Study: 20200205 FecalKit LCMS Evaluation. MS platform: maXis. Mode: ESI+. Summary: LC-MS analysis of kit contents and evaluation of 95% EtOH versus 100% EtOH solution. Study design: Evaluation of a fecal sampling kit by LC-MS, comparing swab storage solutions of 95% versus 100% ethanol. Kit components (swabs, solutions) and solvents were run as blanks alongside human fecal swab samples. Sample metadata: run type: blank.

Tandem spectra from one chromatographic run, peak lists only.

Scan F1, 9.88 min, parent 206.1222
peak_list = [(80.9153,22),(83.0299,11),(102.9829,14),(116.0445,18),(124.0635,10),(132.9578,15),(133.0015,11),(143.0202,18),(146.9799,15),(148.0653,35),(149.0477,10),(158.9706,12),(159.0918,14),(165.0905,100),(166.0770,38),(167.0824,10),(191.0506,8),(206.1246,14)]

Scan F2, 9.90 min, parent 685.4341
peak_list = [(160.9954,3),(179.0495,4),(207.0895,7),(255.1060,3),(259.0781,4),(261.1313,3),(275.0763,3),(323.1326,4),(371.2214,4),(375.1077,3),(405.0701,3),(405.1782,3),(479.2484,3),(514.2409,3),(618.3326,3),(682.6665,3),(683.4039,5),(685.4390,100)]

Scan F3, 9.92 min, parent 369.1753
peak_list = [(80.9174,10),(96.8926,8),(110.9782,9),(121.0389,7),(123.0151,16),(135.0536,8),(179.0835,8),(180.0537,7),(181.0625,32),(221.0979,10),(223.0746,8),(237.0959,20),(295.1368,11),(309.1132,10),(367.1604,29),(367.1997,37),(367.2411,15),(369.1791,100)]

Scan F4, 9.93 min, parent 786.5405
peak_list = [(122.0705,49),(124.0622,100),(218.9031,8),(233.1403,9),(289.1246,9),(349.0629,10),(495.2612,10),(551.3234,29),(557.1948,9),(583.1188,8),(607.3937,22),(663.4629,17),(664.4607,26),(665.4617,12),(783.1621,10),(783.3903,18),(784.5339,8),(786.5366,9)]

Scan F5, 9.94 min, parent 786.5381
peak_list = [(122.0714,100),(123.0733,17),(124.0603,93),(191.0131,9),(197.0577,9),(207.0788,8),(327.0646,10),(401.1584,8),(439.1992,16),(491.2706,8),(495.2642,9),(551.3317,28),(552.3257,13),(607.3923,12),(663.4530,43),(664.4617,30),(784.1713,8),(786.5403,12)]

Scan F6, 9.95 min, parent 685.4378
peak_list = [(685.4370,100)]

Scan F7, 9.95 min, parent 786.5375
peak_list = [(122.0707,81),(123.0760,7),(124.0616,100),(140.0220,4),(223.0758,5),(251.0312,6),(327.0684,4),(383.1361,4),(439.1957,29),(440.1959,6),(495.2678,35),(496.2603,17),(497.2587,4),(551.3300,16),(552.3275,9),(607.3875,10),(663.4460,34),(664.4591,27)]

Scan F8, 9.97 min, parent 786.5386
peak_list = [(122.0703,48),(123.0735,5),(124.0615,100),(125.0644,12),(327.0646,8),(383.1325,10),(427.2197,3),(439.1967,15),(495.2635,16),(496.2690,7),(551.3275,27),(552.3280,6),(607.3979,10),(608.4055,3),(663.4542,42),(664.4552,17),(665.4615,3),(783.1697,4)]

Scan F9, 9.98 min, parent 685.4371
peak_list = [(685.4372,100)]

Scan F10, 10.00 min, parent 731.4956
peak_list = [(262.9248,1),(279.1105,1),(293.1207,1),(495.2793,1),(551.3332,1),(629.5350,1),(685.4325,4),(686.4409,49),(687.3666,1),(687.4465,100),(688.4483,25),(689.4438,3),(689.4811,1),(690.9558,1),(729.4036,1),(729.5307,1),(729.6180,2),(731.4997,3)]

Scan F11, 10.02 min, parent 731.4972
peak_list = [(176.9970,1),(208.8684,1),(293.1610,2),(357.1332,2),(371.2149,2),(607.3906,2),(685.4410,4),(686.3453,2),(686.4403,64),(686.9780,2),(687.4443,100),(688.4479,26),(689.4501,4),(727.4918,1),(728.4655,3),(729.5518,2),(729.6403,1),(731.4957,6)]

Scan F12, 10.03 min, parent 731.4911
peak_list = [(80.9165,2),(161.0018,2),(181.0642,2),(183.0462,1),(252.1061,2),(377.1134,1),(663.4518,2),(664.4627,1),(685.4340,2),(686.4420,50),(686.5048,1),(687.4451,100),(688.4480,18),(689.4466,4),(690.4603,2),(727.5694,1),(729.6069,1),(731.4996,3)]

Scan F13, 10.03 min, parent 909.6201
peak_list = [(124.0610,46),(125.0665,5),(151.0491,5),(180.1532,5),(195.0784,6),(216.9051,8),(217.1103,7),(226.9381,6),(235.0773,4),(247.1532,100),(248.1558,9),(281.0530,4),(336.9182,4),(387.1966,4),(447.7880,5),(685.4338,13),(884.8770,5),(907.5148,4)]

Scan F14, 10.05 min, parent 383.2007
peak_list = [(82.9120,19),(121.0396,18),(123.0171,15),(135.0192,12),(165.0707,12),(189.0252,12),(197.0597,23),(209.0610,37),(211.0760,16),(223.0754,37),(237.1018,14),(255.1144,16),(265.1656,15),(293.1111,12),(317.1986,21),(381.1445,19),(381.1853,100),(383.1962,71)]

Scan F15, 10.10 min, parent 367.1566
peak_list = [(90.9474,36),(123.0185,58),(124.0220,33),(137.0310,32),(164.0610,46),(177.0691,37),(179.0834,78),(181.0652,100),(209.0645,42),(223.0815,28),(237.0935,66),(277.1623,39),(293.1635,30),(307.1449,44),(307.1856,30),(309.1161,29),(365.1765,88),(365.2299,50)]

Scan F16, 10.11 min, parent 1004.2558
peak_list = [(184.8681,12),(192.8904,12),(221.0744,14),(226.9318,23),(281.0417,25),(299.0402,14),(339.1694,20),(358.0174,13),(374.0942,19),(428.2982,13),(445.1092,24),(446.1061,15),(469.1652,13),(744.1929,12),(966.2572,15),(1000.3238,14),(1001.2977,13),(1004.2530,100)]

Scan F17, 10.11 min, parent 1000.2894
peak_list = [(207.0216,64),(226.9362,49),(267.9991,38),(299.0511,62),(341.0074,70),(343.0007,51),(355.0621,90),(356.0632,79),(359.0209,47),(371.0951,100),(372.0934,46),(373.0802,55),(403.3289,38),(445.1090,45),(447.1098,39),(519.1477,39),(559.2277,48),(998.3083,57)]

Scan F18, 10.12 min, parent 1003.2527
peak_list = [(147.0422,9),(221.0682,9),(282.0433,9),(284.9938,20),(300.0544,13),(342.0125,10),(355.0627,29),(356.0654,18),(357.0623,11),(359.0213,12),(371.0901,29),(372.0932,17),(429.0843,22),(446.1210,16),(999.2974,9),(1000.2856,13),(1001.2932,10),(1003.2470,100)]

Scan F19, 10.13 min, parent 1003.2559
peak_list = [(123.0139,15),(137.0340,16),(233.0008,13),(266.9856,16),(283.0348,16),(299.0486,21),(342.0126,25),(355.0670,37),(367.1425,12),(371.0928,29),(410.1899,13),(434.3523,12),(446.1180,22),(503.1020,13),(521.1301,13),(554.9006,13),(1000.2988,29),(1003.2586,100)]

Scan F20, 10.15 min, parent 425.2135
peak_list = [(90.9462,25),(123.0111,21),(163.0530,22),(177.0652,21),(193.0670,50),(197.0649,28),(219.0090,18),(222.1073,19),(267.1079,28),(283.0789,16),(291.1049,23),(295.1348,34),(350.1626,18),(351.1682,33),(364.1745,25),(423.1953,100),(423.2303,50),(423.2810,29)]

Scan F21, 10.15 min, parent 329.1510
peak_list = [(101.0436,9),(121.0444,9),(124.9944,9),(138.0347,9),(158.9438,11),(161.0391,8),(165.0325,8),(181.0604,18),(183.0434,15),(183.0763,11),(191.0086,13),(197.1436,9),(255.0744,13),(255.1058,9),(298.1794,8),(327.1657,32),(327.2012,13),(329.1470,100)]

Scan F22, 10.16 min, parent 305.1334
peak_list = [(80.9165,100),(90.9464,81),(97.0376,37),(111.0172,48),(115.0264,40),(123.0135,69),(132.9619,54),(165.0700,29),(178.0789,36),(201.0322,40),(219.1132,34),(237.9999,41),(245.0605,58),(245.0983,74),(275.1575,31),(303.1060,80),(303.1388,63),(303.1757,40)]

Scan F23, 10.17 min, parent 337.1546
peak_list = [(80.9167,11),(85.0729,13),(111.0878,11),(114.0670,12),(123.0169,14),(128.0853,15),(134.9779,16),(181.0626,26),(249.0933,16),(251.1127,15),(267.1067,12),(271.0960,15),(303.2934,16),(321.2997,15),(335.1346,22),(335.1708,35),(335.2077,49),(337.1536,100)]

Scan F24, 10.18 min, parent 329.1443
peak_list = [(90.9470,12),(123.0119,20),(137.0339,14),(147.9910,10),(158.9411,10),(163.0506,13),(183.0446,20),(184.8644,8),(219.0349,8),(242.9260,10),(271.1021,11),(298.0201,8),(309.1540,8),(327.1331,33),(327.1731,25),(327.2064,10),(327.3722,13),(329.1482,100)]

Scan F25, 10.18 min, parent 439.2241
peak_list = [(123.0142,21),(137.0334,15),(163.0537,19),(177.0666,24),(182.9292,12),(195.0459,20),(197.0575,12),(221.0982,25),(253.0880,17),(309.1529,13),(323.1419,15),(351.1705,13),(363.1757,19),(381.1978,12),(382.2148,14),(437.2147,100),(437.2792,20),(439.2261,66)]

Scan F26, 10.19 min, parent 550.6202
peak_list = [(181.0633,1),(184.9064,1),(209.0608,2),(216.9037,1),(237.0941,2),(239.0709,1),(265.1279,1),(281.0916,1),(281.1298,1),(298.3349,10),(299.3408,2),(309.1549,1),(489.3526,1),(495.2271,1),(497.2798,1),(548.3719,1),(548.6125,2),(550.6276,100)]

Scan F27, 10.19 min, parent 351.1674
peak_list = [(80.9155,22),(127.0107,8),(158.9397,14),(162.9773,9),(193.0646,17),(195.0403,9),(195.0790,11),(205.1047,13),(207.0827,8),(216.9050,12),(221.0927,12),(233.0995,12),(234.1019,9),(237.0872,8),(291.1440,12),(349.0966,10),(349.1619,35),(351.1654,100)]

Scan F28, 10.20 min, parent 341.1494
peak_list = [(80.9159,60),(100.0466,24),(113.0371,30),(123.0153,53),(179.1622,37),(182.1755,28),(193.0907,29),(205.0232,39),(209.0341,27),(209.0629,57),(230.0233,24),(255.1093,55),(294.0840,27),(323.0955,28),(339.1364,70),(339.1566,64),(339.2228,30),(339.3394,100)]

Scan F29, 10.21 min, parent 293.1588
peak_list = [(80.9163,18),(90.9468,100),(98.8907,13),(123.0154,19),(152.0474,11),(156.9645,17),(158.9402,70),(163.0515,15),(179.0541,21),(226.9359,43),(234.0685,14),(235.0748,15),(235.1111,30),(237.1003,17),(291.1141,17),(291.1851,28),(291.2094,29),(293.1590,97)]

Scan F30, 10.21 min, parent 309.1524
peak_list = [(129.0875,18),(131.0661,14),(140.8771,14),(169.0231,17),(179.0435,16),(181.0641,21),(193.0665,28),(197.0624,18),(201.1096,15),(207.0775,15),(237.0945,26),(238.0974,25),(249.1369,17),(251.1105,23),(307.1385,100),(307.1853,31),(307.2115,24),(309.1530,85)]

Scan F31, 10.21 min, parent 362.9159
peak_list = [(90.9457,100),(100.0469,17),(123.0139,21),(158.9416,45),(169.0248,17),(191.0534,17),(193.0658,34),(225.0505,22),(226.9363,92),(251.1080,25),(295.0410,17),(305.1247,43),(322.9562,17),(329.1602,17),(361.1027,31),(361.1439,66),(361.2271,61),(361.2639,64)]

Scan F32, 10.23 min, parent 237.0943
peak_list = [(97.0371,11),(123.0112,13),(126.9463,13),(161.0411,11),(165.0899,15),(179.0461,20),(179.1245,6),(181.0629,12),(193.0357,11),(194.0011,13),(200.1280,9),(220.0827,14),(234.0979,7),(237.0961,100)]

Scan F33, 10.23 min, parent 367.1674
peak_list = [(79.9959,11),(80.9161,10),(123.0157,20),(137.0322,20),(139.0474,12),(177.0636,15),(181.0635,16),(193.0667,13),(237.0977,21),(251.1144,13),(253.0890,12),(265.1386,11),(293.1257,12),(295.1379,13),(307.1456,11),(308.0995,11),(365.1901,43),(367.1667,100)]

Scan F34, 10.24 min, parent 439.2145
peak_list = [(123.0144,52),(164.9908,24),(179.0864,23),(181.0667,24),(195.0870,27),(197.0572,29),(209.0594,32),(221.0919,18),(223.0770,35),(226.9389,29),(237.0928,20),(255.1086,21),(265.1630,17),(267.1072,17),(269.1004,17),(315.1807,21),(393.1431,19),(437.2177,100)]

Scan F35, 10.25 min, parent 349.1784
peak_list = [(107.9376,42),(108.9982,31),(142.9418,25),(205.0288,28),(235.1117,49),(247.1190,45),(247.1541,26),(264.1190,26),(264.1541,27),(282.9501,26),(291.0887,47),(291.1473,29),(292.1855,26),(309.0856,41),(331.1389,37),(347.1708,100),(347.2138,36),(347.2458,99)]

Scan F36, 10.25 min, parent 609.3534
peak_list = [(90.9472,63),(124.0193,70),(124.0657,46),(184.9585,59),(209.0619,56),(216.9013,75),(218.9019,48),(219.0833,49),(226.9355,49),(295.1362,72),(337.1587,51),(341.1513,45),(343.1707,77),(367.1658,49),(568.9687,59),(607.2824,100),(607.3306,92),(607.3813,83)]

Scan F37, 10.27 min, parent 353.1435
peak_list = [(80.9168,16),(123.0172,31),(158.9408,27),(179.0480,16),(181.0274,15),(181.0673,26),(216.9068,41),(226.9423,33),(233.0962,14),(237.0955,14),(286.0334,17),(291.1061,15),(295.1027,19),(323.1726,18),(351.1299,21),(351.1705,97),(351.2016,56),(353.1480,100)]

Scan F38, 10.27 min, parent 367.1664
peak_list = [(80.9172,11),(82.9133,11),(123.0141,34),(124.0603,16),(179.0472,14),(181.0676,21),(221.1429,13),(223.0752,15),(237.0542,14),(237.0964,31),(293.1242,18),(295.1337,16),(305.1210,14),(365.1398,43),(365.1763,53),(365.2189,34),(365.2542,21),(367.1650,100)]

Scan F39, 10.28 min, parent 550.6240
peak_list = [(159.0197,1),(179.0450,1),(181.0625,1),(209.0570,1),(221.0938,1),(265.0918,1),(296.3232,1),(298.3354,7),(299.3376,1),(305.0926,1),(343.1685,1),(359.2031,1),(429.0089,1),(483.2284,1),(547.2806,1),(547.3532,1),(547.3879,1),(550.6276,100)]

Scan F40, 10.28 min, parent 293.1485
peak_list = [(90.9476,100),(121.0780,15),(123.0138,57),(124.9957,15),(158.9422,82),(164.0583,19),(179.0489,16),(181.1135,16),(205.1308,23),(225.0541,16),(226.9380,17),(233.0163,17),(235.0338,15),(235.1146,38),(291.1073,36),(291.1418,28),(291.1802,21),(291.2291,21)]

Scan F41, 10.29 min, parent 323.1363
peak_list = [(139.0810,4),(140.0032,4),(150.0933,4),(153.0313,4),(184.9597,5),(195.0822,6),(207.0798,4),(209.0660,5),(221.0930,6),(233.1299,4),(247.1466,4),(263.1123,5),(264.1417,4),(265.0908,7),(321.1195,20),(321.1620,24),(321.2001,14),(323.1342,100)]

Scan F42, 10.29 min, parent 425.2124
peak_list = [(146.9793,14),(177.0701,15),(181.0668,18),(197.0558,23),(205.1109,17),(207.0834,15),(209.0582,17),(218.9052,15),(221.1001,24),(235.1149,16),(237.0943,51),(251.0737,15),(295.1355,16),(363.1665,29),(365.1897,21),(423.1925,68),(423.2253,37),(425.2061,100)]

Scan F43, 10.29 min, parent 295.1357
peak_list = [(90.9460,100),(95.0527,16),(121.0373,14),(123.0131,20),(137.0357,24),(140.0066,16),(157.0783,13),(158.9418,73),(170.9422,15),(177.0676,15),(195.0813,26),(221.1014,36),(226.9352,86),(235.0766,23),(237.0943,29),(247.1287,13),(293.1231,43),(293.2010,33)]

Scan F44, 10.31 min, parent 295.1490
peak_list = [(90.9466,100),(97.0711,16),(116.0518,10),(158.9410,88),(179.0463,27),(181.1776,11),(192.8764,11),(195.0863,18),(207.0435,10),(207.1255,12),(208.0906,11),(226.9352,36),(233.1020,10),(235.1147,20),(237.0916,34),(293.1276,27),(293.1593,35),(293.2014,15)]

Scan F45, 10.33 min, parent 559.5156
peak_list = [(80.9187,12),(90.9443,12),(123.0160,12),(160.0134,8),(181.0631,11),(205.0262,15),(216.9048,9),(223.0775,10),(226.9375,26),(291.1385,10),(337.0850,9),(370.2296,9),(432.2282,9),(495.2130,11),(556.2960,18),(557.2947,37),(557.5281,9),(559.5144,100)]

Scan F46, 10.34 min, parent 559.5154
peak_list = [(123.0176,12),(181.0631,6),(235.0248,4),(243.0059,4),(251.1107,7),(253.0937,5),(255.1123,6),(312.3189,6),(313.1434,5),(352.8839,6),(409.2207,5),(501.2916,5),(539.3961,8),(556.3149,5),(557.2987,10),(557.4437,7),(557.4838,5),(559.5150,100)]

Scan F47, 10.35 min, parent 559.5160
peak_list = [(183.0415,3),(198.1095,3),(226.9332,4),(245.0974,4),(255.1000,5),(293.1302,3),(296.1439,4),(298.1256,6),(304.9725,3),(311.1046,4),(327.1272,3),(329.1438,4),(556.5397,4),(557.2925,13),(557.4146,4),(557.4312,6),(557.4806,6),(559.5138,100)]

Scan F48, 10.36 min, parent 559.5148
peak_list = [(90.9451,3),(123.0142,5),(148.9619,2),(158.9412,7),(216.9104,4),(221.0964,3),(237.0946,5),(300.9317,3),(311.1461,3),(367.2001,2),(370.9680,3),(377.1947,2),(415.1897,2),(557.2677,8),(557.4309,3),(557.4855,4),(557.5256,4),(559.5146,100)]

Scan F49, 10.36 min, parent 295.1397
peak_list = [(90.9467,36),(109.0750,6),(110.9789,5),(123.0171,15),(123.0527,7),(137.0312,11),(158.9423,45),(195.0850,10),(226.9318,24),(235.1186,13),(236.1235,6),(237.0952,15),(238.0950,10),(254.2680,7),(293.1226,14),(293.1609,12),(293.1998,7),(295.1422,100)]

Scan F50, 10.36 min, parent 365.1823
peak_list = [(80.9149,18),(90.9459,29),(135.0538,12),(158.9444,38),(163.0139,16),(170.9526,12),(183.0453,11),(223.0778,17),(226.9391,53),(305.1256,11),(307.1428,13),(309.1203,11),(363.1436,18),(363.1669,18),(363.2062,17),(363.2414,18),(363.2750,11),(365.1874,100)]

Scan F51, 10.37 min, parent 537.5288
peak_list = [(158.9398,27),(170.9449,27),(193.0672,30),(226.9314,50),(269.1004,35),(281.2841,41),(282.2654,56),(283.2729,31),(284.3189,29),(299.2874,27),(311.2831,26),(339.1577,25),(345.2288,24),(475.3024,27),(497.2776,28),(534.2726,27),(535.2828,46),(537.5291,100)]

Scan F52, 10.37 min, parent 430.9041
peak_list = [(90.9468,41),(98.0384,13),(113.0427,18),(123.0436,14),(158.9438,20),(181.0803,14),(209.0634,19),(226.9349,100),(237.0889,16),(248.0825,14),(255.1019,20),(265.0904,13),(289.1393,15),(295.0089,14),(373.2263,16),(428.2403,22),(429.2114,26),(429.2808,40)]

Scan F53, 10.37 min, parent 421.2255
peak_list = [(90.9485,100),(132.9629,42),(151.0496,46),(158.9408,46),(175.0165,41),(181.1023,35),(209.0670,36),(216.9058,73),(226.9357,76),(233.0989,42),(277.1265,32),(345.2042,33),(351.1656,37),(353.1487,35),(361.1963,58),(363.2010,34),(418.9845,34),(419.2989,57)]

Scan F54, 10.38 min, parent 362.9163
peak_list = [(90.9472,55),(128.0523,13),(132.9595,11),(137.0336,16),(158.9447,58),(197.0920,11),(207.0858,13),(226.9367,29),(259.0782,13),(296.9961,11),(297.1544,12),(305.1545,14),(318.1680,11),(329.1593,18),(361.1403,100),(361.1847,45),(361.2276,21),(361.2624,30)]

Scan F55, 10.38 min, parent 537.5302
peak_list = [(96.8949,17),(123.0196,20),(158.9405,21),(219.0838,11),(221.0940,16),(260.1213,12),(261.0928,13),(267.1069,12),(281.2851,31),(282.2648,100),(284.3213,21),(299.2969,18),(319.0736,14),(383.2097,12),(399.1974,15),(535.2000,12),(535.2507,13),(535.2732,12)]

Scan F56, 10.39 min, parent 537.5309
peak_list = [(90.9495,12),(195.0843,12),(226.9350,29),(231.0438,11),(237.0980,16),(239.0747,16),(249.0658,9),(281.2866,14),(282.2659,100),(283.2720,17),(335.1869,13),(343.9206,11),(377.2223,11),(467.2137,12),(477.2833,10),(535.2334,17),(535.2726,17),(537.5363,37)]

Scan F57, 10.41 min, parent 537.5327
peak_list = [(123.0157,22),(147.0208,10),(181.0625,11),(281.2824,37),(282.2664,100),(283.2639,14),(295.3516,10),(298.3369,11),(299.2948,17),(306.1481,10),(307.1366,11),(311.1265,11),(319.1711,9),(331.1346,11),(449.2160,9),(479.3096,12),(535.2766,18),(535.3628,10)]

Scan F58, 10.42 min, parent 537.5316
peak_list = [(90.9502,14),(123.0159,10),(191.0114,11),(200.9413,14),(209.0606,12),(265.0944,11),(267.9952,11),(281.2790,18),(282.2666,100),(283.2669,28),(295.1069,11),(299.2913,38),(349.1529,13),(363.1633,23),(411.2325,13),(535.2399,20),(535.2892,14),(537.5339,64)]

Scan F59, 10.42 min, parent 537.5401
peak_list = [(123.0130,13),(158.9414,9),(198.9786,17),(219.0385,11),(226.9393,19),(281.2827,20),(282.2672,100),(299.2943,29),(300.2998,14),(335.2058,16),(401.2095,11),(471.2030,13),(473.2281,9),(477.2405,10),(534.9664,10),(535.2660,11),(535.3300,12),(537.5328,55)]

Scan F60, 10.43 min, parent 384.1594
peak_list = [(80.9164,74),(82.9149,55),(120.9610,67),(123.0147,100),(137.0313,59),(138.0397,68),(169.0280,67),(176.0472,71),(179.0549,76),(179.0902,58),(196.0552,46),(208.0946,51),(223.0741,62),(255.1167,94),(315.1783,60),(323.1667,59),(382.1784,78),(382.2316,56)]

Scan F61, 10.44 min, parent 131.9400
peak_list = [(86.0679,4),(90.9075,2),(103.9295,8),(105.9283,1),(108.9179,1),(115.9360,2),(121.9394,100),(130.1373,2),(131.9367,56)]

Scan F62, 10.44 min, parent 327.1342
peak_list = [(90.9453,95),(93.0041,20),(120.9616,25),(133.0778,24),(158.9471,41),(175.0069,20),(190.9507,27),(195.0433,20),(195.0834,29),(197.0624,28),(255.1041,32),(259.0804,34),(267.0825,21),(267.1040,23),(268.0804,22),(284.8993,21),(325.1524,100),(327.1296,67)]

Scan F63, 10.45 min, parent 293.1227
peak_list = [(90.9468,100),(107.9375,8),(123.0178,12),(148.9604,10),(158.9436,33),(177.1017,8),(180.0758,9),(193.0644,11),(195.0820,13),(221.0984,9),(226.9342,25),(235.1165,24),(236.0955,11),(237.0924,25),(263.0775,10),(291.1797,22),(291.2124,25),(293.1234,91)]

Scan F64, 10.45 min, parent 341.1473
peak_list = [(80.9162,35),(90.9470,11),(99.0642,14),(146.9834,28),(167.0826,12),(179.0519,13),(194.0694,12),(205.0225,18),(209.0591,40),(235.1595,13),(265.0933,12),(285.0643,13),(304.2911,17),(318.9708,12),(339.1638,30),(339.2481,23),(339.3339,25),(341.1473,100)]

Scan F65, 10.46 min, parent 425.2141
peak_list = [(90.9461,26),(123.0539,14),(177.0661,14),(181.0645,22),(182.0650,21),(197.0581,16),(218.8996,15),(226.9327,20),(235.1170,19),(237.0980,23),(251.1080,16),(267.1064,15),(295.1409,14),(297.0912,23),(367.1592,26),(367.2032,14),(423.1909,100),(423.2272,66)]

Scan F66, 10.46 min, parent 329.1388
peak_list = [(90.9471,27),(104.9643,27),(130.1356,25),(137.0303,82),(140.0202,29),(151.0464,26),(183.0435,29),(191.0057,51),(197.0629,100),(203.0319,31),(225.0662,31),(251.9756,29),(253.0961,35),(255.1082,53),(327.0405,26),(327.1345,99),(327.1646,36),(327.1968,29)]

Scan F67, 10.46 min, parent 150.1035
peak_list = [(80.9161,11),(94.0307,2),(121.0483,3),(122.0701,17),(150.1059,100)]

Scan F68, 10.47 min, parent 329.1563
peak_list = [(79.0245,16),(90.9477,40),(95.0183,23),(132.9658,32),(158.9413,36),(167.0097,17),(181.0613,49),(184.8740,18),(223.0841,21),(239.0717,17),(255.1081,59),(261.0656,17),(273.0225,23),(285.1331,19),(290.9362,17),(327.0913,16),(327.1695,100),(327.2111,22)]

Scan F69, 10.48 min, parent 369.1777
peak_list = [(123.0157,12),(154.0374,12),(165.0268,12),(177.0715,15),(179.0450,11),(179.0831,12),(181.0642,13),(193.0630,13),(195.0793,10),(223.0785,20),(237.0938,37),(251.0763,11),(307.1785,10),(311.1335,16),(367.1227,14),(367.1641,79),(367.1979,41),(369.1802,100)]

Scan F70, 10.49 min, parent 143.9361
peak_list = [(103.9283,8),(121.9406,100),(131.9369,69)]

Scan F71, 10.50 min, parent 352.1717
peak_list = [(75.0135,24),(123.0164,81),(138.0435,26),(158.9406,50),(181.0612,26),(183.0461,34),(216.9059,58),(221.0568,28),(223.0793,59),(226.9364,60),(233.1013,24),(265.1331,24),(283.0987,26),(285.1331,26),(293.1266,45),(333.1169,28),(350.2333,49),(352.1754,100)]

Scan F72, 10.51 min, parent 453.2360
peak_list = [(80.9160,44),(82.9139,34),(90.9459,41),(120.9616,30),(124.0582,26),(150.0631,31),(153.0411,25),(265.0916,32),(267.1078,27),(305.1264,35),(307.1410,26),(313.1669,28),(369.1641,24),(378.2440,25),(451.1819,38),(451.2260,71),(451.2639,100),(453.2366,87)]
